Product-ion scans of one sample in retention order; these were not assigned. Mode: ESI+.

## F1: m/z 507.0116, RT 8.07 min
strong (>30%): 216.0105 218.0076
medium (5-30%): 180.0338 182.0311 217.0137 219.0110 220.0047 505.0145 507.0119
weak (<5%): 145.0650

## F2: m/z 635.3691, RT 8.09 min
strong (>30%): 515.3632 559.3528 603.3430 635.3690
medium (5-30%): 272.1640 290.1745 290.2692 296.2007 333.1958 379.2383 452.3184 453.3256 454.3311 469.3210 470.3249 483.3368 484.3420 485.3480 513.3107 514.3146 516.3663 557.3018 560.3564 604.3461
weak (<5%): 288.1588 334.1997 561.3589 605.3475

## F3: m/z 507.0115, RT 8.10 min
strong (>30%): 216.0106 218.0076
medium (5-30%): 180.0340 182.0312 217.0141 220.0048 505.0146 507.0117
weak (<5%): 145.0654 219.0112

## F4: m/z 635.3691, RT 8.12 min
strong (>30%): 288.1595 320.1856 515.3633 559.3530 603.3431 635.3691
medium (5-30%): 242.1543 245.1536 254.1519 286.1436 289.1630 290.2688 314.1729 318.1704 321.1891 333.1962 453.3262 469.3211 483.3372 484.3432 513.3113 514.3160 516.3663 560.3561 604.3458
weak (<5%): 379.2388 485.3481 557.3013

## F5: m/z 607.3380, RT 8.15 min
strong (>30%): 288.1592 320.1855
medium (5-30%): 242.1537 245.1535 289.1626 290.1735 321.1891
weak (<5%): 243.1572

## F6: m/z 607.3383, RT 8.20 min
strong (>30%): 288.1593 302.1751 320.1855
medium (5-30%): 242.1539 245.1538 289.1628 290.1739 303.1786 321.1891
weak (<5%): 243.1574 270.1493

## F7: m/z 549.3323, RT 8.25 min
strong (>30%): 230.1541 288.1597 302.1750 320.1855 549.3321
medium (5-30%): 185.1325 213.1272 231.1573 242.1542 262.1798 270.1480 289.1628 290.1750 303.1785 321.1900 531.3225 546.3502 547.3193 547.3505
weak (<5%): 119.0855 135.1176 232.1676 244.1689 245.1539 475.3321 517.3049 519.3224

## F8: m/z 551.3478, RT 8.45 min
strong (>30%): 288.1591 302.1750 320.1857
medium (5-30%): 185.1324 213.1275 232.1695 242.1538 270.1487 289.1629 303.1785 321.1893
weak (<5%): 119.0855 549.3333 551.3481

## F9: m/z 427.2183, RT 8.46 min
strong (>30%): 99.0442 427.2179
medium (5-30%): 243.1621 329.1809 331.1787
weak (<5%): 87.0265 100.0475 245.1593 293.2044 330.1851

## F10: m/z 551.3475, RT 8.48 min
strong (>30%): 288.1592 302.1750 320.1855
medium (5-30%): 185.1322 213.1272 232.1695 242.1539 248.1636 270.1485 289.1630 303.1779 321.1886 549.3320 551.3476
weak (<5%): 119.0858 121.1013 233.1725 243.1570 246.1850 292.1902 519.3216

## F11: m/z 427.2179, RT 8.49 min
strong (>30%): 99.0442 427.2175
medium (5-30%): 100.0478 243.1620 329.1812 331.1787
weak (<5%): 87.0268 245.1591 330.1845

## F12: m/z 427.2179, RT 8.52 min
strong (>30%): 99.0443 427.2179
medium (5-30%): 243.1621 329.1814 331.1785
weak (<5%): 87.0267 100.0477 245.1590 293.2049 330.1842

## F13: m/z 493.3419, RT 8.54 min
strong (>30%): 230.1539 262.1800
medium (5-30%): 126.0549 231.1572 232.1694 263.1833
weak (<5%): 119.0855 136.0755 233.1729

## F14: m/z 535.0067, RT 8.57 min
strong (>30%): 179.0022 206.9974 242.9740 244.9711 250.0395 286.0163 288.0132 535.0074
medium (5-30%): 143.0259 171.0205 180.9990 201.9948 203.9921 208.9942 214.0632 252.0365 262.1801 273.1460 284.1617 287.0196 290.0103 304.1908 473.9539 475.9524 516.9962 518.9930 533.0089 533.3370

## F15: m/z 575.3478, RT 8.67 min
strong (>30%): 439.2227 575.3484
medium (5-30%): 440.2260 572.3480
weak (<5%): 135.1168 228.1747 395.2330 409.1763 441.2310 573.3413

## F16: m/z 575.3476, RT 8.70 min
strong (>30%): 439.2228 575.3487
medium (5-30%): 395.2329 440.2260
weak (<5%): 135.1168 228.1745 286.1803 409.1761 424.1995 441.2308 572.3481

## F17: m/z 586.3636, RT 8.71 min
strong (>30%): 513.3476 586.3638
medium (5-30%): 331.2164 467.3427 468.3459 469.3566 470.3611 511.3313 514.3506 584.3480
weak (<5%): 135.1174 276.1954 332.2224 333.2313 375.2077 437.2956 451.2228 499.3310 515.3542 542.3741 583.3619

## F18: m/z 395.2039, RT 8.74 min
strong (>30%): 185.0418 335.1829
medium (5-30%): 186.0459 336.1868 395.2041
weak (<5%): 393.0482 393.2442

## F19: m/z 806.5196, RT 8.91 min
strong (>30%): 274.1798 302.1746
medium (5-30%): 138.0547 166.0495 275.1833 303.1781 487.3414 505.3525

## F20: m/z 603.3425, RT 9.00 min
strong (>30%): 274.1796 302.1747
medium (5-30%): 138.0547 166.0495 275.1832 303.1779

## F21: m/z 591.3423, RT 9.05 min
strong (>30%): 437.2065 591.3425
medium (5-30%): 303.0969 438.2098 439.2180 573.3318 589.3620
weak (<5%): 135.1165 288.1588 574.3359

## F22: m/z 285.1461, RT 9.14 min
strong (>30%): 285.1461

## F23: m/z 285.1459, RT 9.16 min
strong (>30%): 285.1460

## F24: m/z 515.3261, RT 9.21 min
strong (>30%): 484.3082 515.3266
medium (5-30%): 242.9741 457.9417 469.2851 470.2884 485.3114
weak (<5%): 143.0257 179.0023 206.9968 310.2404 310.7414 390.2299 471.2907 486.2886 486.3140 500.3036 501.3066 512.3227

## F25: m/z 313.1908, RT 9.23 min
strong (>30%): 310.7415
medium (5-30%): 177.0656 179.0813 295.7181 310.2392 311.2432 313.1908
weak (<5%): 135.1167 261.1844 267.1855 268.1893 296.2203 302.7256

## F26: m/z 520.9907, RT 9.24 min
strong (>30%): 143.0256 179.0021 180.9991 206.9971 208.9941 242.9737 244.9707 459.9377 461.9352
medium (5-30%): 144.0323 145.0228 171.0206 208.0007 243.9772 245.9742 246.9682 457.9409 460.9413 519.3577
weak (<5%): 146.9758 180.0057 383.2333 458.9443 462.9389

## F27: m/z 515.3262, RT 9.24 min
strong (>30%): 484.3081 515.3262
medium (5-30%): 179.0025 242.9738 457.9409 469.2845 470.2876 485.3109
weak (<5%): 143.0257 206.9971 310.2404 310.7415 390.2300 391.2334 425.2949 458.9441 486.3134 500.3035 501.3077 512.3234 513.3207

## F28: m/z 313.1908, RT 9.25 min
strong (>30%): 310.7415
medium (5-30%): 177.0657 179.0812 295.7183 302.7263 310.2395 311.2432 313.1907
weak (<5%): 135.1164 261.1848 267.1853 296.2203

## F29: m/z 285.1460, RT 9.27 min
strong (>30%): 285.1460
weak (<5%): 270.1890

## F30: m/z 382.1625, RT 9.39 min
strong (>30%): 382.1618
medium (5-30%): 228.1739

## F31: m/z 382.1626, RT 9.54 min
strong (>30%): 141.0907 382.1618
medium (5-30%): 109.0653 142.0941 228.1733

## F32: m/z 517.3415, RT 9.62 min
strong (>30%): 285.1458 517.3420
medium (5-30%): 150.0912 184.0727 244.1698 261.2202 286.1492 381.2174 515.3257
weak (<5%): 104.1072 121.1006 135.1166 243.2097 245.0923 367.2013

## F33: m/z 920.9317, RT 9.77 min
strong (>30%): 300.0184 422.9955 424.9926 458.9721 460.9693 462.9664
medium (5-30%): 175.0264 299.0108 301.0105 302.0156 387.0190 389.0161 423.9987 425.9958 426.9895 459.9753 461.9724 463.9694 464.9636
weak (<5%): 141.0655 271.0158 273.0131 304.0127 428.9870

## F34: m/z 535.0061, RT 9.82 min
strong (>30%): 179.0019 180.9990 201.9947 206.9968 208.9942 242.9736 244.9708 471.9563 473.9534 475.9505
medium (5-30%): 143.0251 144.0327 145.0223 171.0203 180.0052 203.9917 208.0000 243.9770 246.9676 304.2267 472.9600 474.9570 476.9545 477.9469 533.3365
weak (<5%): 166.0182 245.9745 501.3128

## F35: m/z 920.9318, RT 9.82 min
strong (>30%): 422.9953 424.9926 458.9719 460.9692 462.9662
medium (5-30%): 175.0264 271.0158 299.0110 300.0185 301.0108 302.0157 387.0189 389.0157 423.9987 425.9958 426.9896 459.9751 461.9721 463.9693 464.9633
weak (<5%): 273.0130 304.0130 428.9868

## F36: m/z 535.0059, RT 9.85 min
strong (>30%): 179.0017 206.9968 208.9940 242.9735 244.9706 471.9566 473.9532 475.9501 533.3361
medium (5-30%): 143.0250 144.0324 171.0207 180.9991 201.9943 203.9917 205.9878 207.9997 231.1372 243.9772 246.9680 304.2267 379.2010 472.9597 474.9567 476.9541 477.9498 501.3105 533.4056

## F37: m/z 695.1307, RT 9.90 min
strong (>30%): 300.0186 302.0159 424.9929 458.9721 460.9693 462.9662
medium (5-30%): 141.0655 175.0265 235.1688 271.0162 273.0134 299.0111 301.0133 303.0177 304.0130 387.0190 389.0163 422.9956 425.9959 426.9899 459.9749 461.9722 463.9694 464.9634
weak (<5%): 177.0235 323.0475 361.0212 423.9995

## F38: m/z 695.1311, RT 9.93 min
strong (>30%): 300.0185 302.0156 424.9925 458.9720 460.9693 462.9665
medium (5-30%): 141.0654 175.0263 235.1689 271.0162 273.0132 299.0111 301.0127 303.0173 304.0128 387.0190 389.0162 422.9955 425.9958 426.9898 459.9755 461.9726 463.9694 464.9637
weak (<5%): 177.0234 235.0393 361.0214 423.9988

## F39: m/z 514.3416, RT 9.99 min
strong (>30%): 514.3423
medium (5-30%): 285.1451 511.3561
weak (<5%): 104.1070 184.0719 394.2148 394.7157 439.3111 440.3093 511.3183 512.3293

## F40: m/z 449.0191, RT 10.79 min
strong (>30%): 209.0123 211.0094
medium (5-30%): 145.0409 173.0357 210.0158 211.1071 213.0073 244.9708 447.0222 447.3370 449.0198
weak (<5%): 109.0642 113.0150 212.0128 239.0169 242.9734 298.2170 415.2590 431.2888 446.3247

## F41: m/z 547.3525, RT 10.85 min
strong (>30%): 547.3524
medium (5-30%): 138.0543 164.0701 184.0728 216.1744 230.1897 274.1792 285.1453 286.1798 287.1807 300.1946 545.2811 545.3362 545.3720
weak (<5%): 135.1176 173.1323 204.1752 286.1498 336.1958

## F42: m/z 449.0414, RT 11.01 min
strong (>30%): 175.0744
medium (5-30%): 160.0512 175.0511 176.0779 177.0484 447.3360
weak (<5%): 115.0538

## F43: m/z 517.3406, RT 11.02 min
strong (>30%): 515.3193 517.3414
medium (5-30%): 381.2165 441.3250
weak (<5%): 135.1159 228.1734 286.1797 351.1695 366.1946 382.2195 442.3289 485.3152 486.3213

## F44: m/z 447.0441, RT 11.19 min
strong (>30%): 175.0744
medium (5-30%): 160.0511 175.0513 176.0780 177.0479
weak (<5%): 115.0536

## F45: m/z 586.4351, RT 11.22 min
strong (>30%): 586.4357
medium (5-30%): 286.2159
weak (<5%): 135.1160 244.1686 285.1453 287.2192 583.3839 584.4180

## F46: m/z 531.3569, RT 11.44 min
strong (>30%): 529.3416 531.3566
medium (5-30%): 104.1068 184.0725 297.1455 453.3257 455.3411
weak (<5%): 135.1157 173.1312 216.1726 223.9870 242.9739 298.1491 454.3276 456.3447 475.2335 503.3257 528.3652

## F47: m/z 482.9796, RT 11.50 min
strong (>30%): 143.0252 179.0019 180.9989 206.9966 242.9733 244.9702
medium (5-30%): 144.0322 145.0223 146.9756 171.0201 186.0134 208.9938 221.9900 223.9866 239.0160 241.0141 243.9763 245.9743 246.9672 480.9823 482.9800
weak (<5%): 113.0145 180.0051 182.9971 188.0087 207.9992 211.0085 240.0184

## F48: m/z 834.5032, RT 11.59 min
strong (>30%): 834.5027
medium (5-30%): 135.1165 230.1899 274.1791 517.3419 561.3319 571.3167 573.3292 759.4718 832.4852
weak (<5%): 204.1743 216.1740 218.1890 374.2096 541.3414 790.5168

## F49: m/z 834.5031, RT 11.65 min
strong (>30%): 834.5034
medium (5-30%): 135.1158 230.1896 462.2987
weak (<5%): 161.1320 184.0714 204.1740 216.1736 218.1893 274.1812 300.1577 328.1888 427.2214 463.3314 517.3412 561.3316 571.3152 573.3315 759.4713 790.5135 832.4856

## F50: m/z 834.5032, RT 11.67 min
strong (>30%): 834.5036
medium (5-30%): 135.1158 161.1315 230.1888 462.2978
weak (<5%): 204.1736 216.1733 290.1732 328.1887 445.3212 463.3292 517.3411 561.3309 571.3147 573.3308 759.4725 790.5098 832.4862

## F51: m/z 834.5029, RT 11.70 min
strong (>30%): 834.5027
medium (5-30%): 161.1311 230.1897 462.2996
weak (<5%): 135.1165 216.1741 328.1880 463.3294 561.3317

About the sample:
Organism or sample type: Dysidea (sponge)
Sample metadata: setting: Solomon Islands; extract: dichloromethane-methanol (1:1); material: frozen sponge tissue; method: C18 reversed phase, positive ESI, Bruker ImpactII Qq-TOF
Title: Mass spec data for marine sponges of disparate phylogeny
